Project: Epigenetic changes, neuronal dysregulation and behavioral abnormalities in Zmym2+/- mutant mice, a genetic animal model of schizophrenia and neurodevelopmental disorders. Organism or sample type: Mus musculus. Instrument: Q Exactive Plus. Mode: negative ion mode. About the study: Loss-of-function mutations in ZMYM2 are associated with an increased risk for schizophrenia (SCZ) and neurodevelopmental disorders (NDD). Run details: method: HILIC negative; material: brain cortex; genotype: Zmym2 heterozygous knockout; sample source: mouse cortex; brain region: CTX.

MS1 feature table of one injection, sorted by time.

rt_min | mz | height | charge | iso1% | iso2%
14.24 | 79.957 | 1.3e5 | - | - | -
14.24 | 136.937 | 3.0e5 | - | - | -
14.25 | 172.951 | 1.9e5 | - | - | -
14.25 | 154.942 | 1.7e5 | - | - | -
14.25 | 99.009 | 1.1e5 | - | - | -
14.26 | 279.996 | 6.5e5 | 2 | 29 | -
14.26 | 89.024 | 7.1e5 | - | - | -
14.28 | 154.956 | 1.2e5 | - | - | -
14.28 | 95.980 | 1.4e5 | - | - | -
14.28 | 227.202 | 1.8e5 | - | - | -
14.29 | 180.982 | 1.1e6 | - | - | -
14.29 | 265.148 | 5.0e5 | 1 | 17 | 7
14.29 | 154.942 | 1.8e5 | - | - | -
14.29 | 79.957 | 1.5e5 | - | - | -
14.30 | 405.012 | 4.4e5 | - | - | -
14.30 | 390.255 | 2.5e5 | - | - | -
14.30 | 136.937 | 2.9e5 | - | - | -
14.30 | 172.951 | 2.2e5 | - | - | -
14.30 | 154.941 | 1.9e5 | - | - | -
14.31 | 99.009 | 1.1e5 | - | - | -
14.32 | 79.957 | 1.3e5 | - | - | -
14.32 | 172.966 | 2.0e5 | - | - | -
14.33 | 511.329 | 2.7e5 | - | - | -
14.33 | 249.023 | 2.1e5 | - | - | -
14.33 | 77.970 | 1.9e5 | - | - | -
14.34 | 89.024 | 6.8e5 | - | - | -
14.34 | 78.967 | 1.3e5 | - | - | -
14.34 | 433.297 | 8.6e5 | - | - | -
14.34 | 96.960 | 1.2e5 | - | - | -
14.35 | 408.285 | 1.3e5 | - | - | -
14.35 | 172.967 | 1.5e5 | - | - | -
14.36 | 89.024 | 7.5e5 | - | - | -
14.37 | 449.292 | 2.1e5 | - | - | -
14.38 | 123.992 | 1.3e5 | - | - | -
14.38 | 154.942 | 1.7e5 | - | - | -
14.39 | 407.282 | 6.2e5 | - | - | -
14.39 | 297.153 | 1.7e5 | - | - | -
14.39 | 279.164 | 1.2e5 | - | - | -
14.39 | 136.937 | 2.9e5 | - | - | -
14.39 | 139.015 | 5.1e5 | - | - | -
14.41 | 96.976 | 2.0e5 | - | - | -
14.42 | 73.030 | 2.8e5 | - | - | -
14.42 | 311.169 | 5.2e5 | - | - | -
14.42 | 293.180 | 3.9e5 | - | - | -
14.43 | 79.957 | 1.6e5 | - | - | -
14.44 | 95.980 | 1.4e5 | - | - | -
14.44 | 256.237 | 3.7e5 | - | - | -
14.44 | 269.249 | 2.7e5 | - | - | -
14.44 | 172.951 | 2.0e5 | - | - | -
14.44 | 90.986 | 1.8e5 | - | - | -
14.45 | 73.030 | 2.9e5 | - | - | -
14.46 | 281.249 | 1.7e5 | - | - | -
14.46 | 326.188 | 1.1e5 | - | - | -
14.46 | 77.970 | 1.9e5 | - | - | -
14.46 | 123.992 | 1.5e5 | - | - | -
14.46 | 124.999 | 1.2e5 | - | - | -
14.47 | 325.185 | 5.1e5 | - | - | -
14.48 | 130.087 | 1.5e5 | - | - | -
14.49 | 154.942 | 1.7e5 | - | - | -
14.49 | 136.937 | 2.8e5 | - | - | -
14.49 | 172.951 | 1.9e5 | - | - | -
14.49 | 154.941 | 1.7e5 | - | - | -
14.50 | 155.002 | 3.5e5 | - | - | -
14.50 | 78.967 | 1.4e5 | - | - | -
14.50 | 459.313 | 1.1e5 | - | - | -
14.50 | 174.059 | 1.1e5 | - | - | -
14.51 | 73.030 | 2.7e5 | - | - | -
14.51 | 339.201 | 2.3e5 | - | - | -
14.52 | 434.300 | 2.3e5 | - | - | -
14.52 | 124.999 | 1.2e5 | - | - | -
14.53 | 73.030 | 3.0e5 | - | - | -
14.53 | 89.024 | 6.0e5 | - | - | -
14.54 | 139.015 | 7.1e5 | - | - | -
14.54 | 172.951 | 1.8e5 | - | - | -
14.55 | 108.996 | 6.1e5 | - | - | -
14.56 | 123.992 | 1.7e5 | - | - | -
14.57 | 95.980 | 1.2e5 | - | - | -
14.58 | 89.024 | 6.5e5 | - | - | -
14.59 | 108.996 | 8.2e5 | - | - | -
14.60 | 139.015 | 8.3e5 | - | - | -
14.60 | 174.059 | 1.1e5 | - | - | -
14.60 | 123.992 | 1.7e5 | - | - | -
14.62 | 95.980 | 1.5e5 | - | - | -
14.63 | 136.937 | 2.7e5 | - | - | -
14.63 | 73.030 | 2.5e5 | - | - | -
14.63 | 89.024 | 5.1e5 | - | - | -
14.64 | 154.942 | 1.7e5 | - | - | -
14.65 | 124.999 | 1.7e5 | - | - | -
14.65 | 174.059 | 1.3e5 | - | - | -
14.65 | 136.937 | 2.5e5 | - | - | -
14.66 | 123.992 | 1.9e5 | - | - | -
14.66 | 122.976 | 1.4e6 | - | - | -
14.67 | 108.996 | 9.4e5 | - | - | -
14.67 | 78.967 | 1.7e5 | - | - | -
14.68 | 130.087 | 1.3e5 | - | - | -
14.68 | 154.942 | 1.5e5 | - | - | -
14.68 | 95.980 | 1.3e5 | - | - | -
14.69 | 139.015 | 8.5e5 | - | - | -
14.71 | 108.996 | 9.1e5 | - | - | -
14.71 | 124.999 | 1.6e5 | - | - | -
